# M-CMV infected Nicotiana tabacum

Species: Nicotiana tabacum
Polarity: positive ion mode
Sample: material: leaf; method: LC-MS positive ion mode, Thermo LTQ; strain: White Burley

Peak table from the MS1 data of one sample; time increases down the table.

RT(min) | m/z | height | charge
6.23 | 668.5 | 3.1e4 | 1
6.23 | 937.6 | 2.3e4 | -
6.23 | 369.5 | 2.1e4 | -
6.23 | 951.5 | 1.5e4 | 1
6.23 | 600.4 | 1.4e4 | -
6.23 | 819.7 | 1.3e4 | -
6.24 | 924.7 | 1.9e4 | -
6.24 | 704.3 | 1.5e4 | -
6.24 | 858.8 | 1.3e4 | -
6.24 | 950.4 | 1.3e4 | -
6.24 | 760.0 | 1.2e4 | -
6.25 | 891.7 | 5.5e4 | -
6.25 | 766.5 | 5.4e4 | -
6.25 | 905.3 | 5.2e4 | -
6.25 | 667.4 | 3.1e4 | -
6.25 | 192.9 | 3.0e4 | -
6.25 | 776.3 | 3.0e4 | -
6.25 | 788.7 | 2.9e4 | -
6.25 | 863.8 | 2.9e4 | 1
6.25 | 671.4 | 1.6e4 | -
6.25 | 959.0 | 1.4e4 | -
6.25 | 956.7 | 1.3e4 | -
6.25 | 943.5 | 1.3e4 | -
6.26 | 916.5 | 6.3e4 | -
6.26 | 769.7 | 6.2e4 | 1
6.26 | 902.8 | 3.6e4 | -
6.26 | 640.6 | 2.9e4 | -
6.26 | 390.6 | 2.5e4 | -
6.26 | 763.9 | 2.1e4 | -
6.26 | 919.7 | 2.1e4 | 1
6.26 | 681.5 | 2.0e4 | -
6.26 | 910.6 | 1.7e4 | -
6.26 | 718.3 | 1.2e4 | -
6.26 | 975.5 | 1.2e4 | -
6.26 | 789.9 | 5.3e4 | -
6.26 | 636.5 | 4.1e4 | -
6.26 | 876.7 | 3.5e4 | -
6.26 | 665.7 | 3.1e4 | -
6.26 | 763.6 | 2.7e4 | -
6.26 | 654.3 | 2.6e4 | -
6.26 | 705.7 | 2.4e4 | -
6.26 | 839.8 | 2.1e4 | -
6.26 | 811.2 | 2.0e4 | -
6.26 | 632.4 | 1.9e4 | 1
6.26 | 740.8 | 1.8e4 | 1
6.26 | 895.3 | 1.8e4 | -
6.26 | 921.7 | 1.7e4 | -
6.26 | 896.3 | 1.6e4 | -
6.26 | 714.6 | 1.6e4 | -
6.26 | 993.9 | 1.2e4 | -
6.26 | 419.0 | 1.2e4 | -
6.26 | 955.2 | 1.2e4 | -
6.27 | 637.8 | 5.0e4 | -
6.27 | 784.6 | 2.2e4 | -
6.27 | 738.3 | 1.5e4 | -
6.27 | 683.4 | 1.5e4 | -
6.27 | 468.3 | 1.4e4 | -
6.27 | 230.1 | 1.4e4 | -
6.27 | 837.6 | 1.3e4 | -
6.27 | 925.6 | 1.3e4 | -
6.27 | 856.5 | 1.2e4 | 1
6.28 | 104.1 | 3.4e4 | -
6.28 | 827.5 | 2.2e4 | -
6.28 | 840.5 | 2.1e4 | 1
6.28 | 864.3 | 2.0e4 | -
6.28 | 271.4 | 1.8e4 | -
6.28 | 740.5 | 1.5e4 | 1
6.28 | 777.3 | 1.4e4 | -
6.28 | 272.3 | 1.4e4 | -
6.28 | 269.3 | 1.4e4 | -
6.28 | 870.2 | 1.4e4 | -
6.28 | 324.7 | 1.3e4 | -
6.28 | 805.5 | 1.3e4 | -
6.28 | 310.3 | 1.3e4 | -
6.28 | 817.7 | 1.2e4 | -
6.28 | 749.6 | 1.2e4 | -
6.29 | 155.1 | 3.8e4 | -
6.29 | 385.5 | 3.3e4 | -
6.29 | 768.5 | 2.9e4 | -
6.29 | 172.5 | 2.7e4 | -
6.29 | 218.2 | 2.4e4 | -
6.29 | 141.0 | 2.2e4 | -
6.29 | 953.7 | 1.8e4 | -
6.29 | 616.4 | 1.4e4 | -
6.29 | 928.2 | 1.3e4 | 1
6.29 | 766.2 | 6.4e4 | 1
6.29 | 853.9 | 5.7e4 | -
6.29 | 615.7 | 2.1e4 | 1
6.29 | 288.1 | 1.3e4 | -
6.29 | 601.4 | 1.2e4 | -
6.30 | 882.1 | 2.5e4 | -
6.30 | 599.1 | 2.2e4 | 1
6.30 | 601.2 | 2.1e4 | -
6.30 | 231.1 | 1.3e4 | -
6.30 | 376.3 | 1.3e4 | -
6.31 | 302.3 | 1.2e4 | -
6.32 | 189.0 | 1.5e4 | -
6.33 | 219.0 | 1.2e4 | -
6.33 | 200.9 | 6.3e4 | -
6.33 | 212.1 | 2.1e4 | -
6.33 | 274.3 | 1.2e4 | -
6.34 | 165.0 | 3.5e4 | -
6.35 | 196.9 | 7.0e4 | -
6.35 | 90.1 | 4.9e4 | -
6.35 | 203.1 | 3.1e4 | -
6.35 | 115.4 | 2.3e4 | -
6.36 | 82.9 | 3.7e4 | -
6.36 | 94.2 | 3.5e4 | -
6.36 | 297.9 | 1.3e4 | -
6.39 | 286.3 | 1.5e4 | -
6.39 | 297.0 | 1.3e4 | -
6.41 | 194.0 | 2.8e4 | -
6.41 | 232.0 | 1.5e4 | -
6.43 | 295.9 | 3.7e4 | -
6.43 | 214.1 | 1.5e4 | -
6.45 | 105.8 | 6.4e4 | -
6.46 | 212.9 | 3.0e4 | -
6.46 | 233.2 | 1.4e4 | -
6.47 | 188.0 | 2.4e4 | -
6.47 | 80.2 | 1.4e4 | -
6.48 | 295.1 | 3.5e4 | -
6.48 | 266.1 | 1.2e4 | -
6.48 | 310.0 | 1.2e4 | -
6.51 | 115.1 | 2.8e4 | -
6.51 | 309.1 | 1.4e4 | -
6.53 | 202.0 | 2.9e4 | -
6.53 | 92.0 | 2.1e4 | -
6.54 | 209.3 | 2.5e4 | -
6.56 | 287.0 | 2.5e4 | -
6.57 | 95.2 | 5.1e4 | -
6.60 | 233.3 | 1.3e4 | -
6.70 | 286.4 | 1.4e4 | -
6.70 | 211.0 | 1.3e4 | -
6.73 | 105.1 | 2.6e4 | -
6.76 | 209.9 | 5.8e4 | -
6.78 | 95.7 | 4.8e4 | -
6.85 | 96.1 | 4.3e4 | -
6.97 | 295.8 | 3.8e4 | -
7.13 | 296.0 | 2.6e4 | -
7.23 | 295.1 | 2.2e4 | -
